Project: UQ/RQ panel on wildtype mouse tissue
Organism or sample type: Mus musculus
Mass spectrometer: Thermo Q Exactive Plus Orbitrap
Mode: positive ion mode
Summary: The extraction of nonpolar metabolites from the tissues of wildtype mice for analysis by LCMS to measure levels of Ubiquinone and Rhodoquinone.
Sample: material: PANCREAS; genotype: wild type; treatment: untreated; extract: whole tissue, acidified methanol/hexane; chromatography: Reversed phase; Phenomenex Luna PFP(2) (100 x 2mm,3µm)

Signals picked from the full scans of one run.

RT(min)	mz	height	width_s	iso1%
0.73	815.668	2.1e4	2	-
0.73	833.444	3.6e4	4	-
0.74	877.558	3.0e4	7	-
0.74	890.590	2.3e4	3	-
0.74	865.540	1.6e4	2	-
0.74	842.690	2.6e4	1	-
0.74	928.575	2.2e4	11	-
0.74	775.550	1.7e4	1	-
0.74	829.524	2.6e4	5	-
0.74	957.526	2.3e4	14	-
0.74	757.546	1.9e4	1	-
0.74	962.552	1.7e4	3	-
0.75	758.342	4.0e4	61	-
0.75	907.612	3.7e4	9	-
0.75	881.616	3.6e4	5	-
0.75	878.581	2.9e4	3	-
0.75	901.518	2.5e4	3	-
0.75	868.497	2.2e4	10	-
0.75	923.504	2.1e4	4	69
0.75	855.592	1.7e4	5	-
0.75	948.478	4.4e4	2	-
0.75	864.518	3.8e4	2	-
0.75	844.499	3.0e4	3	-
0.75	958.514	2.9e4	4	-
0.75	773.515	2.5e4	3	-
0.75	974.487	1.7e4	1	-
0.75	854.601	3.6e4	4	-
0.75	850.503	2.3e4	3	-
0.75	897.488	2.0e4	4	80
0.75	831.539	4.5e4	3	-
0.75	852.484	2.3e4	1	-
0.75	866.507	2.2e4	15	-
0.75	930.618	1.8e4	3	-
0.75	899.504	1.7e4	3	-
0.76	801.551	3.8e4	3	-
0.76	933.510	3.8e4	4	70
0.76	949.483	2.5e4	2	-
0.76	865.524	1.7e4	2	-
0.76	849.537	2.7e4	2	-
0.76	868.490	2.7e4	3	-
